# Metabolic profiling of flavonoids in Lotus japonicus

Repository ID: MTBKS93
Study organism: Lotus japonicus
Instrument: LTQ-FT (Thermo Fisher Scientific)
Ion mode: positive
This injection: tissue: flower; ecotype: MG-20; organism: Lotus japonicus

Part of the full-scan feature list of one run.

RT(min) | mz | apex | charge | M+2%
12.50 | 279.120 | 3.3e4 | - | -
12.52 | 348.027 | 2.8e4 | 1 | -
12.53 | 495.081 | 6.6e4 | - | -
12.56 | 464.121 | 2.4e4 | - | -
12.58 | 296.118 | 7.5e4 | - | -
12.58 | 279.120 | 5.6e4 | - | -
12.58 | 339.079 | 3.2e4 | - | -
12.59 | 360.178 | 6.3e4 | - | -
12.59 | 361.024 | 3.7e4 | - | -
12.61 | 349.034 | 7.6e4 | - | -
12.61 | 480.107 | 2.4e4 | - | -
12.61 | 381.134 | 2.3e4 | - | -
12.63 | 266.234 | 7.7e4 | - | -
12.64 | 307.085 | 4.4e4 | 2 | -
12.66 | 333.062 | 5.4e4 | 1 | -
12.67 | 266.234 | 9.1e4 | 1 | -
12.67 | 279.156 | 5.6e4 | - | -
12.72 | 280.159 | 2.5e4 | - | -
12.75 | 324.104 | 3.8e4 | - | -
12.78 | 359.026 | 5.5e4 | 1 | -
12.80 | 357.029 | 8.4e4 | - | -
12.80 | 756.338 | 5.0e4 | 1 | -
12.81 | 643.210 | 5.4e4 | - | -
12.83 | 360.178 | 7.5e4 | 1 | -
12.83 | 312.141 | 2.8e4 | - | -
12.84 | 504.083 | 9.3e4 | 1 | 62
12.84 | 496.089 | 7.8e4 | - | -
12.84 | 294.265 | 5.6e4 | - | -
12.84 | 466.127 | 5.0e4 | - | -
12.84 | 340.173 | 3.3e4 | - | -
12.86 | 523.094 | 1.0e5 | 1 | 98
12.86 | 486.133 | 4.4e4 | - | -
12.86 | 382.235 | 3.5e4 | - | -
12.88 | 426.210 | 5.2e4 | 1 | -
12.88 | 527.088 | 2.8e4 | - | -
12.90 | 508.079 | 3.7e4 | - | -
12.93 | 627.179 | 1.3e5 | 1 | 10
12.95 | 368.147 | 5.4e4 | 1 | -
12.97 | 294.265 | 1.2e5 | - | -
13.00 | 380.296 | 5.5e4 | - | -
13.01 | 329.281 | 3.5e4 | - | -
13.01 | 896.332 | 3.4e4 | 1 | -
13.01 | 387.226 | 2.3e4 | - | -
13.03 | 314.092 | 2.4e4 | - | -
13.04 | 394.184 | 7.5e4 | 1 | -
13.04 | 337.198 | 4.9e4 | 1 | -
13.06 | 458.226 | 8.5e4 | - | -
13.06 | 382.209 | 8.0e4 | 1 | -
13.06 | 516.232 | 3.5e4 | 1 | -
13.06 | 522.382 | 3.0e4 | 1 | -
13.08 | 321.167 | 4.3e4 | 1 | -
13.08 | 518.278 | 2.6e4 | - | -
13.09 | 329.281 | 4.5e4 | 1 | -
13.09 | 307.151 | 4.4e4 | 1 | -
13.09 | 294.229 | 3.3e4 | - | -
13.09 | 480.986 | 3.0e4 | - | -
13.11 | 478.989 | 2.4e4 | - | -
13.12 | 321.167 | 4.8e4 | 1 | -
13.12 | 476.219 | 4.3e4 | 1 | -
13.12 | 470.156 | 3.3e4 | - | -
13.14 | 443.252 | 3.3e4 | 1 | -
13.14 | 646.260 | 3.2e4 | - | -
13.15 | 496.126 | 9.7e4 | 1 | -
13.15 | 524.212 | 3.0e4 | 1 | -
13.15 | 289.091 | 2.9e4 | - | -
13.15 | 271.189 | 2.5e4 | - | -
13.17 | 385.131 | 5.6e4 | 1 | -
13.17 | 461.263 | 2.8e4 | - | -
13.19 | 489.149 | 3.1e4 | 1 | -
13.19 | 436.128 | 2.5e4 | 2 | -
13.22 | 839.413 | 4.6e4 | 1 | -
13.22 | 511.180 | 3.6e4 | - | -
13.22 | 284.135 | 3.0e4 | - | -
13.23 | 271.189 | 4.8e4 | - | -
13.23 | 319.151 | 4.6e4 | 1 | -
13.23 | 289.091 | 4.5e4 | 1 | -
13.25 | 294.265 | 1.1e5 | - | -
13.25 | 321.041 | 2.8e4 | - | -
13.26 | 814.993 | 9.2e4 | 1 | 91
13.26 | 349.995 | 7.6e4 | - | -
13.26 | 818.987 | 4.4e4 | 1 | 32
13.26 | 812.996 | 3.4e4 | 1 | -
13.30 | 344.157 | 9.3e4 | 1 | -
13.30 | 349.112 | 8.5e4 | 1 | -
13.31 | 266.234 | 6.9e4 | - | -
13.31 | 469.356 | 4.0e4 | 1 | -
13.33 | 250.210 | 3.1e4 | - | -
13.33 | 304.152 | 2.4e4 | - | -
13.34 | 414.237 | 1.3e5 | 1 | -
13.34 | 314.092 | 1.1e5 | 2 | -
13.34 | 271.189 | 9.1e4 | - | -
13.34 | 362.149 | 4.1e4 | 1 | -
13.36 | 1124.690 | 3.5e4 | 1 | -
13.36 | 345.123 | 3.3e4 | - | -
13.36 | 367.105 | 2.7e4 | - | -
13.37 | 263.088 | 4.1e4 | - | -
13.39 | 483.068 | 1.1e5 | 1 | -
13.39 | 250.210 | 3.2e4 | - | -
13.41 | 314.594 | 3.8e4 | - | -
13.42 | 321.041 | 4.4e4 | 1 | -
13.44 | 380.034 | 1.4e5 | - | -
13.44 | 316.056 | 7.4e4 | - | -
13.44 | 351.002 | 4.7e4 | - | -
13.44 | 329.098 | 2.4e4 | - | -
13.45 | 314.092 | 1.6e5 | - | -
13.45 | 400.023 | 5.4e4 | - | -
13.45 | 540.615 | 3.6e4 | - | -
13.49 | 489.085 | 4.8e4 | 1 | -
13.49 | 341.047 | 3.1e4 | - | -
13.50 | 379.040 | 6.5e4 | - | -
13.50 | 540.950 | 2.9e4 | - | -
13.50 | 358.997 | 2.4e4 | - | -
13.52 | 392.029 | 5.2e4 | - | -
13.53 | 402.020 | 3.1e4 | - | -
13.53 | 469.079 | 2.7e4 | - | -
13.55 | 387.225 | 1.4e5 | 1 | -
13.55 | 391.286 | 2.4e4 | 1 | -
13.57 | 1123.687 | 4.8e4 | - | -
13.57 | 335.030 | 2.4e4 | - | -
13.61 | 664.233 | 4.0e4 | 1 | -
13.63 | 252.218 | 4.1e4 | - | -
13.63 | 669.189 | 3.5e4 | 1 | -
13.64 | 266.234 | 1.1e5 | 1 | -
13.66 | 250.210 | 3.4e4 | - | -
13.68 | 271.189 | 1.4e5 | 1 | -
13.68 | 420.113 | 3.4e4 | 1 | -
13.68 | 610.215 | 2.9e4 | 1 | 98
13.69 | 469.356 | 8.8e4 | 1 | -
13.69 | 307.187 | 3.2e4 | - | -
13.72 | 279.156 | 5.1e4 | - | -
13.72 | 357.167 | 3.4e4 | 1 | -
13.72 | 294.229 | 2.9e4 | - | -
13.72 | 579.207 | 2.5e4 | 1 | -
13.74 | 380.296 | 5.4e4 | 1 | -
13.74 | 646.259 | 2.7e4 | 1 | -
13.75 | 307.188 | 1.2e5 | 1 | -
13.79 | 529.227 | 9.0e4 | 1 | -
13.79 | 279.156 | 6.9e4 | - | -
13.80 | 294.229 | 4.4e4 | - | -
13.80 | 478.989 | 3.1e4 | - | -
13.80 | 522.382 | 2.5e4 | 1 | -
13.82 | 778.303 | 1.3e5 | 1 | -
13.82 | 460.243 | 6.1e4 | 1 | -
13.82 | 818.298 | 2.5e4 | 1 | -
13.83 | 271.189 | 7.0e4 | 1 | -
13.83 | 273.096 | 3.9e4 | - | -
13.83 | 329.281 | 3.7e4 | 1 | -
13.87 | 480.986 | 4.0e4 | 1 | 57
13.87 | 282.192 | 2.4e4 | - | -
13.91 | 275.111 | 4.4e4 | - | -
13.99 | 315.090 | 5.4e4 | 2 | -
13.99 | 295.268 | 3.1e4 | - | -
14.01 | 440.154 | 7.3e4 | 2 | -
14.02 | 439.146 | 5.7e4 | 2 | -
14.04 | 273.096 | 5.9e4 | - | -
14.07 | 388.235 | 6.3e4 | 1 | -
14.07 | 252.218 | 5.5e4 | - | -
14.07 | 868.278 | 2.3e4 | - | -
14.09 | 253.129 | 4.7e4 | - | -
14.09 | 329.136 | 3.4e4 | - | -
14.10 | 273.096 | 7.0e4 | - | -
14.10 | 250.210 | 3.6e4 | - | -
14.10 | 476.179 | 3.2e4 | 1 | -
14.10 | 524.200 | 2.7e4 | - | -
14.12 | 830.298 | 1.5e5 | 1 | 9
14.12 | 275.111 | 1.4e5 | 1 | -
14.12 | 525.218 | 5.7e4 | 1 | 10
14.13 | 579.206 | 8.7e4 | 1 | -
14.13 | 527.234 | 7.1e4 | 1 | -
14.13 | 503.236 | 2.8e4 | - | -
14.15 | 266.234 | 1.5e5 | - | -
14.15 | 828.283 | 1.0e5 | 1 | -
14.15 | 505.252 | 9.0e4 | 1 | -
14.15 | 270.156 | 8.1e4 | 1 | -
14.15 | 253.129 | 6.7e4 | 1 | -
14.16 | 268.140 | 2.8e4 | - | -
14.18 | 250.210 | 4.0e4 | - | -
14.18 | 420.113 | 3.0e4 | - | -
14.18 | 398.131 | 2.6e4 | - | -
14.20 | 629.196 | 2.5e4 | 1 | -
14.21 | 669.189 | 4.9e4 | 1 | -
14.21 | 470.359 | 3.1e4 | - | -
14.23 | 664.233 | 5.0e4 | 1 | -
14.26 | 469.356 | 1.0e5 | - | -
14.26 | 250.210 | 4.5e4 | - | -
14.29 | 671.204 | 8.8e4 | 1 | -
14.29 | 666.249 | 8.0e4 | 1 | -
14.31 | 268.140 | 2.8e4 | - | -
14.32 | 266.234 | 1.6e5 | - | -
14.34 | 523.202 | 2.9e4 | - | -
14.35 | 252.218 | 6.4e4 | 1 | -
14.45 | 916.319 | 1.1e5 | 1 | -
14.45 | 518.211 | 9.9e4 | 1 | -
14.45 | 269.102 | 8.1e4 | 1 | -
14.45 | 914.303 | 6.6e4 | - | -
14.45 | 443.190 | 4.4e4 | - | -
14.48 | 474.257 | 6.0e4 | - | -
14.48 | 267.237 | 2.8e4 | - | -
14.48 | 415.159 | 2.8e4 | - | -
14.55 | 250.210 | 3.4e4 | - | -
